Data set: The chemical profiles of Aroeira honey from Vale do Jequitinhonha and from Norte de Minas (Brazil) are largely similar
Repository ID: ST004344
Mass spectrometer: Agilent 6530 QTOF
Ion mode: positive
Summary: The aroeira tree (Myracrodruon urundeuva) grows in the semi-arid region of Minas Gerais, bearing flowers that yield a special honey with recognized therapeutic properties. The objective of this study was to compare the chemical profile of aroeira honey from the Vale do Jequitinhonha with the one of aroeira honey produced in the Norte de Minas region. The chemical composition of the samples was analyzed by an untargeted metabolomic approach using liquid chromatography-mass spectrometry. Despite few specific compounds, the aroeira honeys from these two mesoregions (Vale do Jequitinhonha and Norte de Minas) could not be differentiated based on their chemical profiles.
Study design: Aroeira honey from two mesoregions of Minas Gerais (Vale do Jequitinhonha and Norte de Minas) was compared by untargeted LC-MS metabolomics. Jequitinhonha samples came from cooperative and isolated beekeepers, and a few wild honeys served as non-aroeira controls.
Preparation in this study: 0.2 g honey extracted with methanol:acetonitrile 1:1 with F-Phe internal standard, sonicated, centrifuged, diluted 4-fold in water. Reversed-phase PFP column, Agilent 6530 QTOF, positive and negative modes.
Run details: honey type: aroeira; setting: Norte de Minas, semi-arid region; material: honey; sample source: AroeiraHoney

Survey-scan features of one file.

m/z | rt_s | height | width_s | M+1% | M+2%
451.113 | 145 | 6.7e3 | 2 | 42 | -
321.051 | 145 | 6.3e3 | 2 | - | -
452.126 | 145 | 5.7e3 | 2 | - | -
337.021 | 145 | 5.6e3 | 3 | - | -
525.162 | 145 | 5.5e3 | 3 | 49 | -
524.151 | 145 | 1.0e4 | 7 | 42 | -
191.039 | 146 | 2.8e4 | 7 | 15 | -
182.034 | 146 | 8.1e3 | 6 | 19 | -
201.007 | 146 | 6.7e3 | 6 | - | -
491.137 | 147 | 5.7e3 | 7 | 23 | -
104.108 | 148 | 3.9e5 | 3 | 6 | -
509.149 | 148 | 1.5e5 | 5 | 20 | 5
176.092 | 148 | 3.7e4 | 3 | 9 | -
363.070 | 148 | 2.7e4 | 5 | - | -
130.087 | 148 | 1.9e4 | 3 | 8 | -
272.067 | 148 | 1.9e4 | 7 | - | -
525.123 | 148 | 1.7e4 | 4 | 21 | -
504.193 | 148 | 1.4e4 | 7 | 26 | -
112.076 | 148 | 1.1e4 | 4 | - | -
248.114 | 148 | 8.8e3 | 9 | 19 | -
329.085 | 148 | 8.6e3 | 5 | 17 | -
347.096 | 148 | 2.5e5 | 5 | 12 | 3
291.119 | 148 | 2.2e4 | 7 | 15 | -
309.130 | 148 | 2.1e4 | 5 | 13 | 4
342.140 | 148 | 2.1e4 | 6 | 16 | -
353.092 | 148 | 1.1e4 | 5 | 42 | -
635.180 | 148 | 6.7e3 | 6 | 33 | -
468.171 | 148 | 6.2e3 | 4 | 32 | -
473.127 | 149 | 2.8e4 | 4 | 21 | 6
273.109 | 149 | 1.5e4 | 6 | - | -
115.039 | 149 | 1.4e4 | 10 | - | -
111.045 | 149 | 1.2e4 | 6 | 12 | -
229.071 | 149 | 8.5e3 | 6 | 19 | -
110.976 | 149 | 8.0e3 | 9 | - | -
170.997 | 149 | 7.5e3 | 6 | - | -
135.045 | 149 | 7.2e3 | 5 | - | -
169.050 | 149 | 5.9e3 | 6 | - | -
271.082 | 149 | 3.5e4 | 6 | - | -
289.093 | 149 | 2.5e4 | 6 | 16 | -
241.071 | 149 | 2.0e4 | 6 | - | -
595.187 | 149 | 1.6e4 | 4 | 37 | 15
181.050 | 149 | 1.3e4 | 5 | - | -
223.061 | 149 | 1.2e4 | 6 | - | -
123.044 | 149 | 1.2e4 | 6 | 12 | -
325.114 | 149 | 1.1e4 | 10 | - | -
199.061 | 149 | 9.9e3 | 7 | - | -
165.055 | 149 | 9.7e3 | 5 | 14 | -
225.080 | 149 | 7.5e3 | 6 | - | -
307.103 | 149 | 6.9e3 | 8 | 15 | -
149.060 | 149 | 6.4e3 | 4 | - | -
177.055 | 149 | 6.1e3 | 6 | 17 | -
127.039 | 150 | 1.2e5 | 8 | 7 | -
433.135 | 150 | 8.8e4 | 4 | 21 | -
109.029 | 150 | 5.4e4 | 7 | 8 | -
145.050 | 150 | 4.8e4 | 9 | - | -
253.072 | 150 | 3.5e4 | 5 | 14 | -
415.124 | 150 | 3.2e4 | 4 | 20 | 6
451.145 | 150 | 1.4e4 | 4 | 25 | -
235.061 | 150 | 1.1e4 | 5 | 17 | -
151.039 | 150 | 1.0e4 | 6 | 16 | -
397.114 | 150 | 9.9e3 | 4 | 23 | -
193.050 | 150 | 9.5e3 | 6 | 14 | -
139.039 | 150 | 9.5e3 | 5 | - | -
207.065 | 150 | 8.3e3 | 5 | - | -
739.229 | 150 | 7.7e3 | 5 | 38 | 15
211.061 | 150 | 7.4e3 | 6 | - | -
416.127 | 150 | 6.3e3 | 5 | 29 | -
163.039 | 150 | 5.5e3 | 7 | 17 | -
577.177 | 150 | 2.2e4 | 5 | 25 | 9
360.151 | 150 | 2.1e4 | 8 | 16 | -
264.108 | 150 | 1.5e4 | 5 | 11 | -
163.060 | 150 | 7.0e3 | 10 | - | -
204.087 | 151 | 7.1e3 | 4 | - | -
116.107 | 152 | 1.2e4 | 3 | - | -
146.082 | 152 | 4.2e5 | 4 | 7 | 1
671.201 | 152 | 5.1e4 | 8 | 26 | 9
128.071 | 152 | 4.1e4 | 4 | - | -
707.222 | 152 | 1.8e4 | 4 | 30 | -
101.080 | 152 | 1.2e4 | 4 | - | -
995.306 | 152 | 7.6e3 | 5 | 44 | 24
162.113 | 153 | 1.5e4 | 3 | - | -
833.254 | 153 | 1.4e4 | 6 | 42 | 14
365.108 | 154 | 1.1e6 | 12 | 17 | 4
381.080 | 154 | 9.1e4 | 13 | 15 | 11
292.087 | 154 | 8.2e3 | 3 | - | -
614.181 | 154 | 9.2e3 | 4 | 47 | -
328.107 | 154 | 7.6e3 | 3 | - | -
443.124 | 155 | 4.1e4 | 4 | 34 | -
258.111 | 155 | 2.8e4 | 4 | - | -
451.111 | 155 | 7.8e3 | 4 | 36 | -
370.084 | 155 | 7.3e3 | 4 | - | -
363.092 | 155 | 7.0e3 | 3 | - | -
160.097 | 155 | 5.6e4 | 3 | 8 | -
695.207 | 155 | 1.5e4 | 5 | 56 | -
114.092 | 155 | 1.3e4 | 3 | - | -
416.167 | 155 | 7.5e3 | 4 | 22 | -
435.136 | 155 | 7.2e3 | 4 | 44 | -
857.260 | 155 | 7.1e3 | 9 | 80 | -
148.097 | 156 | 5.1e4 | 3 | 8 | -
277.090 | 156 | 2.7e4 | 3 | - | -
703.195 | 156 | 5.7e3 | 5 | 60 | -
709.198 | 156 | 5.6e3 | 7 | - | -
532.136 | 156 | 5.5e3 | 9 | 52 | -
784.221 | 156 | 1.3e4 | 6 | 56 | -
851.264 | 156 | 1.1e4 | 7 | 34 | -
1109.344 | 156 | 6.3e3 | 6 | 97 | -
1028.318 | 157 | 1.7e4 | 5 | 79 | -
1020.328 | 157 | 5.7e3 | 5 | 88 | -
118.087 | 157 | 2.5e5 | 4 | 6 | -
458.187 | 157 | 9.1e3 | 4 | 23 | -
768.245 | 157 | 6.3e3 | 6 | 73 | -
620.241 | 158 | 4.1e5 | 3 | 24 | 7
116.071 | 158 | 2.6e5 | 4 | 6 | -
776.235 | 158 | 3.3e4 | 5 | 60 | -
782.293 | 158 | 1.8e4 | 3 | 28 | -
1031.326 | 158 | 1.3e4 | 4 | 39 | 21
1036.305 | 158 | 1.1e4 | 4 | 81 | -
543.133 | 158 | 2.3e4 | 7 | 26 | 13
140.068 | 158 | 1.5e4 | 4 | 8 | -
644.237 | 158 | 8.6e3 | 3 | 24 | -
482.185 | 158 | 6.9e3 | 5 | 31 | -
527.160 | 159 | 4.6e5 | 8 | 19 | 5
524.150 | 159 | 3.1e4 | 9 | 45 | -
296.125 | 159 | 1.2e4 | 5 | 18 | -
689.212 | 159 | 4.2e4 | 10 | 28 | -
335.095 | 160 | 2.1e4 | 5 | 17 | -
605.176 | 160 | 9.5e3 | 4 | 47 | -
349.110 | 160 | 8.0e3 | 23 | 21 | -
439.143 | 160 | 1.0e4 | 3 | - | -
497.148 | 161 | 1.6e4 | 3 | 23 | -
409.132 | 161 | 1.0e4 | 3 | 22 | -
353.092 | 161 | 9.9e3 | 5 | 30 | -
234.134 | 161 | 8.4e3 | 3 | - | -
174.113 | 162 | 2.6e4 | 3 | 13 | -
216.123 | 162 | 1.7e4 | 4 | 18 | -
168.066 | 162 | 1.5e4 | 3 | - | -
326.134 | 162 | 8.4e3 | 3 | - | -
360.161 | 162 | 8.1e3 | 3 | 22 | 19
378.176 | 162 | 6.0e3 | 9 | - | -
272.066 | 162 | 2.7e4 | 8 | 22 | -
190.108 | 162 | 1.8e4 | 3 | - | -
126.091 | 162 | 9.1e3 | 3 | - | -
144.102 | 162 | 8.1e3 | 3 | - | -
559.096 | 162 | 6.5e3 | 7 | 32 | -
138.055 | 163 | 5.2e5 | 3 | 7 | -
260.114 | 163 | 4.3e5 | 9 | 12 | -
278.124 | 163 | 1.2e5 | 9 | 13 | 3
128.071 | 163 | 2.1e4 | 9 | 9 | -
300.106 | 163 | 2.0e4 | 5 | - | -
242.103 | 163 | 1.8e4 | 10 | - | -
160.037 | 163 | 1.5e4 | 3 | - | -
214.108 | 163 | 1.2e4 | 8 | 13 | -
182.034 | 163 | 9.2e3 | 18 | - | -
277.001 | 163 | 6.9e3 | 8 | 12 | 14
162.113 | 163 | 2.8e5 | 4 | 8 | 1
362.097 | 163 | 2.6e4 | 8 | 29 | -
116.047 | 163 | 7.7e3 | 3 | - | -
323.218 | 163 | 7.7e3 | 3 | - | -
191.039 | 164 | 2.2e4 | 12 | - | -
232.119 | 164 | 1.5e4 | 9 | - | -
110.976 | 164 | 1.4e4 | 33 | - | -
170.997 | 164 | 1.1e4 | 22 | - | -
186.969 | 164 | 9.0e3 | 22 | - | -
184.095 | 164 | 6.4e3 | 4 | - | -
201.008 | 164 | 6.1e3 | 22 | - | -
385.093 | 164 | 6.0e3 | 19 | - | -
707.220 | 164 | 5.6e3 | 9 | 34 | -
259.040 | 164 | 5.6e3 | 20 | - | -
281.071 | 164 | 1.9e4 | 10 | 8 | -
216.980 | 164 | 6.6e3 | 19 | - | -
203.053 | 165 | 6.0e4 | 30 | 8 | -
158.997 | 165 | 8.3e3 | 26 | - | -
157.008 | 165 | 6.9e3 | 27 | - | -
200.045 | 166 | 1.2e4 | 17 | - | -
155.021 | 166 | 6.5e3 | 19 | - | -
143.019 | 166 | 5.7e3 | 21 | - | -
215.049 | 169 | 7.3e3 | 7 | 25 | -
112.051 | 169 | 6.4e3 | 5 | - | -
206.044 | 169 | 6.3e3 | 7 | - | -
111.045 | 169 | 1.2e4 | 7 | - | -
115.039 | 169 | 7.4e3 | 19 | - | -
233.064 | 170 | 7.3e4 | 6 | 9 | 3
296.076 | 170 | 7.0e3 | 6 | 23 | -
139.039 | 170 | 5.6e3 | 3 | - | -
292.139 | 170 | 8.6e3 | 10 | 20 | -
189.008 | 170 | 6.3e3 | 7 | - | -
379.121 | 172 | 4.4e4 | 19 | - | -
395.116 | 172 | 2.5e4 | 8 | 18 | -
440.176 | 172 | 7.5e3 | 11 | - | -
149.023 | 172 | 4.1e4 | 7 | 9 | -
106.065 | 172 | 7.2e3 | 3 | - | -
363.090 | 173 | 2.0e4 | 7 | 15 | -
541.174 | 174 | 1.1e4 | 11 | 24 | 9
380.126 | 174 | 7.0e3 | 20 | - | -
108.045 | 174 | 1.2e4 | 9 | 12 | -
236.150 | 175 | 1.7e4 | 6 | 13 | -
435.058 | 175 | 7.4e3 | 25 | 19 | -
291.106 | 176 | 5.7e3 | 15 | - | -
347.095 | 177 | 3.8e4 | 16 | 14 | -
275.074 | 177 | 1.7e4 | 21 | - | -
262.129 | 177 | 7.2e3 | 5 | - | -
144.102 | 177 | 8.0e3 | 6 | - | -
345.080 | 178 | 1.4e4 | 7 | 15 | -
259.080 | 178 | 6.0e3 | 5 | - | -
126.092 | 179 | 6.1e3 | 10 | - | -
335.095 | 180 | 1.1e4 | 5 | 19 | -
217.069 | 180 | 1.1e4 | 15 | 12 | -
270.967 | 181 | 5.7e3 | 28 | - | -
317.085 | 182 | 8.3e3 | 6 | 17 | -
317.121 | 182 | 1.4e4 | 5 | 16 | -
172.097 | 184 | 6.7e3 | 6 | - | -
407.116 | 186 | 6.8e3 | 6 | 22 | -
136.062 | 187 | 7.0e4 | 5 | 7 | -
130.087 | 187 | 1.0e4 | 5 | - | -
245.064 | 187 | 1.3e4 | 5 | 12 | -
119.036 | 187 | 8.5e3 | 5 | 11 | -
217.129 | 187 | 6.1e3 | 4 | - | -
262.129 | 188 | 2.0e5 | 9 | 13 | 2
302.123 | 188 | 7.4e3 | 3 | - | -
280.140 | 188 | 3.1e4 | 10 | 16 | 4
216.124 | 188 | 1.9e4 | 11 | 19 | -
244.118 | 188 | 1.3e4 | 11 | 19 | -
106.066 | 189 | 6.7e3 | 4 | - | -
234.134 | 190 | 8.3e3 | 9 | 13 | -
123.055 | 190 | 9.9e3 | 4 | - | -
124.040 | 192 | 1.0e4 | 4 | 9 | -
218.139 | 192 | 6.3e3 | 5 | 18 | -
144.102 | 197 | 1.3e4 | 4 | - | -
106.066 | 199 | 7.5e3 | 3 | 12 | -
261.095 | 199 | 7.2e3 | 3 | - | -
301.142 | 199 | 3.2e4 | 5 | 18 | -
245.064 | 201 | 2.0e4 | 4 | 10 | -
217.069 | 201 | 1.1e4 | 3 | - | -
218.139 | 202 | 1.1e5 | 3 | 11 | -
128.071 | 202 | 3.9e4 | 3 | 9 | -
236.150 | 202 | 2.9e4 | 3 | 10 | 6
124.040 | 202 | 1.2e4 | 3 | - | -
442.192 | 202 | 7.2e3 | 3 | 18 | -
303.069 | 203 | 2.3e4 | 3 | 14 | -
383.145 | 203 | 1.3e4 | 3 | 25 | -
110.061 | 203 | 1.3e4 | 2 | - | -
407.117 | 203 | 1.2e4 | 3 | 17 | -
256.081 | 203 | 1.1e4 | 3 | - | -
294.102 | 203 | 1.0e4 | 4 | 14 | -
363.090 | 203 | 9.4e3 | 4 | 13 | -
437.126 | 203 | 6.5e3 | 3 | - | -
398.202 | 203 | 5.8e3 | 3 | 27 | -
314.085 | 203 | 3.6e4 | 3 | - | -
238.072 | 203 | 1.3e4 | 3 | - | -
130.050 | 203 | 9.8e3 | 3 | - | -
274.093 | 203 | 8.3e3 | 3 | - | -
158.118 | 203 | 6.3e3 | 3 | - | -
338.124 | 204 | 4.2e4 | 4 | 21 | 4
329.085 | 204 | 1.7e4 | 5 | 16 | -
106.065 | 231 | 1.1e4 | 3 | 11 | -
122.096 | 231 | 5.7e3 | 3 | - | -
149.024 | 231 | 1.1e5 | 4 | 9 | -
301.142 | 231 | 6.7e4 | 4 | 18 | 3
922.009 | 232 | 2.9e4 | 6 | 23 | 4
338.124 | 232 | 2.3e4 | 23 | 19 | -
121.051 | 243 | 8.9e3 | 84 | - | -
110.976 | 253 | 7.2e3 | 11 | - | -
413.267 | 254 | 9.1e3 | 87 | 35 | 6
302.145 | 254 | 8.3e3 | 3 | - | -
156.981 | 254 | 6.7e3 | 9 | - | -
106.066 | 254 | 6.3e3 | 4 | 13 | -
136.062 | 258 | 4.1e4 | 10 | 9 | -
268.104 | 258 | 2.3e4 | 10 | 16 | -
106.065 | 262 | 7.8e3 | 3 | 15 | -
149.024 | 279 | 6.9e4 | 5 | 8 | 1
301.142 | 279 | 3.9e4 | 5 | 16 | 3
106.065 | 279 | 7.5e3 | 4 | 11 | -
923.013 | 279 | 5.7e3 | 5 | 14 | -
136.062 | 279 | 4.4e4 | 8 | 7 | -
268.105 | 280 | 2.5e4 | 8 | 15 | 3
276.145 | 285 | 5.0e4 | 36 | - | -
294.155 | 285 | 1.3e4 | 36 | - | -
326.124 | 286 | 7.9e4 | 24 | - | -
344.135 | 286 | 3.1e4 | 25 | - | -
327.127 | 289 | 1.3e4 | 23 | - | -
345.138 | 290 | 5.6e3 | 23 | 30 | -
146.060 | 291 | 2.6e4 | 9 | - | -
149.024 | 292 | 6.8e4 | 8 | - | -
301.142 | 292 | 4.0e4 | 4 | 20 | -
106.066 | 292 | 8.3e3 | 3 | 13 | -
136.076 | 299 | 1.2e5 | 7 | 9 | 1
165.055 | 299 | 3.2e4 | 8 | 10 | -
119.049 | 299 | 2.9e4 | 7 | 10 | -
147.044 | 299 | 1.7e4 | 7 | 15 | -
182.082 | 299 | 7.9e3 | 9 | 16 | -
123.044 | 300 | 7.3e4 | 7 | 8 | -
121.062 | 300 | 8.6e3 | 6 | 14 | -
277.148 | 306 | 7.2e3 | 36 | 21 | -
106.066 | 317 | 6.3e3 | 4 | - | -
150.027 | 317 | 5.9e3 | 5 | - | -
121.051 | 322 | 8.7e3 | 32 | - | -
232.154 | 325 | 7.8e3 | 7 | - | -
146.060 | 325 | 4.3e4 | 5 | 11 | -
338.124 | 328 | 2.0e4 | 10 | 18 | 3
383.146 | 332 | 1.2e4 | 7 | 25 | 6
152.057 | 333 | 8.1e3 | 7 | 11 | -
137.046 | 333 | 6.3e3 | 6 | - | -
162.103 | 336 | 6.1e3 | 4 | 12 | -
121.064 | 337 | 3.1e4 | 5 | 9 | 1
301.141 | 338 | 4.7e4 | 4 | 16 | 4
106.065 | 338 | 8.0e3 | 3 | 14 | -
150.027 | 338 | 7.7e3 | 5 | - | -
922.010 | 339 | 2.4e4 | 8 | - | -
146.060 | 341 | 6.8e3 | 5 | 19 | -
174.055 | 343 | 3.1e4 | 5 | 11 | 2
383.145 | 345 | 8.7e3 | 5 | 22 | -
250.165 | 347 | 1.6e4 | 26 | - | -
232.154 | 348 | 3.8e4 | 27 | - | -
106.065 | 350 | 7.2e3 | 5 | 14 | -
140.071 | 350 | 5.8e3 | 5 | - | -
233.157 | 355 | 5.8e3 | 25 | - | -
224.128 | 357 | 1.1e4 | 5 | 14 | -
121.051 | 365 | 1.2e4 | 39 | - | -
106.065 | 366 | 8.7e3 | 3 | 14 | -
149.023 | 366 | 7.0e4 | 8 | 8 | -
301.141 | 366 | 4.5e4 | 5 | 17 | 3
246.112 | 374 | 5.7e3 | 5 | 18 | -
310.129 | 375 | 1.3e5 | 5 | 16 | 3
292.118 | 375 | 4.3e4 | 5 | 18 | 4
350.121 | 375 | 8.9e3 | 6 | - | -
160.076 | 377 | 1.0e5 | 4 | 12 | 2
130.065 | 377 | 7.3e3 | 4 | - | -
409.197 | 381 | 1.4e4 | 4 | 22 | -
174.149 | 382 | 3.6e5 | 5 | 10 | 1
106.066 | 383 | 7.4e3 | 6 | 15 | -
372.103 | 391 | 6.2e3 | 14 | - | -
208.097 | 391 | 6.0e3 | 13 | - | -
132.081 | 392 | 1.6e4 | 13 | - | -
161.068 | 392 | 1.3e4 | 14 | - | -
328.140 | 392 | 4.4e5 | 14 | 16 | 3
264.123 | 392 | 7.0e4 | 13 | 18 | -
282.134 | 392 | 2.9e4 | 13 | 17 | -
310.131 | 393 | 1.2e6 | 17 | 25 | 4
292.118 | 393 | 8.9e4 | 15 | 19 | 3
178.086 | 393 | 2.0e4 | 12 | 12 | -
246.113 | 393 | 6.2e3 | 14 | - | -
109.028 | 394 | 5.9e3 | 4 | - | -
105.045 | 396 | 1.8e4 | 5 | - | -
693.217 | 396 | 7.1e3 | 10 | - | -
103.055 | 396 | 5.2e5 | 5 | 11 | -
350.122 | 396 | 2.6e5 | 11 | 17 | 3
107.049 | 396 | 2.1e5 | 5 | 8 | 1
166.086 | 396 | 1.2e5 | 6 | 11 | 1
490.192 | 396 | 7.7e4 | 9 | 24 | 5
149.060 | 396 | 2.9e4 | 5 | 16 | -
512.174 | 396 | 2.7e4 | 7 | 28 | 7
105.070 | 396 | 2.5e4 | 6 | - | -
366.094 | 396 | 1.5e4 | 12 | 21 | 13
531.165 | 396 | 1.1e4 | 5 | 31 | -
204.033 | 396 | 9.6e3 | 7 | - | -
120.088 | 397 | 1.2e6 | 4 | - | -
121.084 | 397 | 4.4e5 | 5 | 4 | -
131.049 | 397 | 1.1e5 | 5 | 11 | 1
119.073 | 397 | 2.6e4 | 5 | - | -
472.182 | 397 | 2.5e4 | 10 | 26 | 6
118.065 | 397 | 1.3e4 | 5 | - | -
534.189 | 397 | 8.1e3 | 4 | 37 | -
369.112 | 397 | 1.3e4 | 4 | 24 | -
210.050 | 397 | 5.8e3 | 5 | - | -
302.114 | 400 | 5.6e3 | 4 | - | -
220.117 | 403 | 6.5e3 | 4 | 12 | -
242.100 | 404 | 6.8e3 | 4 | - | -
189.066 | 405 | 5.9e3 | 4 | - | -
389.178 | 406 | 7.6e3 | 5 | 30 | -
302.114 | 410 | 3.4e4 | 4 | 17 | -
320.125 | 410 | 1.7e4 | 4 | 21 | -
160.076 | 412 | 8.4e3 | 7 | - | -
191.118 | 412 | 6.6e3 | 4 | 15 | -
280.118 | 412 | 1.2e4 | 7 | 20 | -
130.065 | 412 | 9.2e3 | 5 | 13 | -
266.139 | 413 | 2.8e4 | 4 | 16 | -
284.149 | 413 | 1.1e4 | 5 | 18 | -
367.150 | 413 | 8.2e3 | 4 | 25 | -
175.086 | 413 | 6.7e3 | 12 | - | -
389.179 | 417 | 1.9e4 | 4 | 19 | -
301.141 | 418 | 3.1e4 | 10 | - | -
106.065 | 418 | 6.8e3 | 3 | - | -
121.051 | 423 | 8.6e3 | 31 | - | -
335.124 | 424 | 1.4e4 | 3 | 18 | 9
178.086 | 425 | 1.2e4 | 5 | - | -
132.081 | 426 | 5.7e3 | 6 | - | -
103.054 | 428 | 1.2e4 | 4 | - | -
105.070 | 428 | 1.8e5 | 5 | 9 | 1
122.096 | 429 | 1.9e4 | 6 | 13 | -
284.150 | 431 | 5.0e4 | 19 | - | -
266.139 | 432 | 1.1e5 | 18 | 16 | 2
285.153 | 433 | 8.6e3 | 18 | 21 | -
106.066 | 434 | 7.4e3 | 5 | - | -
301.141 | 434 | 4.4e4 | 4 | 16 | 4
173.107 | 434 | 5.5e3 | 6 | 17 | 12
227.125 | 435 | 1.8e4 | 6 | 11 | -
121.064 | 435 | 7.7e3 | 5 | 17 | -
148.075 | 436 | 1.4e4 | 4 | 17 | -
160.076 | 438 | 9.3e3 | 3 | - | -
191.118 | 438 | 5.7e3 | 4 | - | -
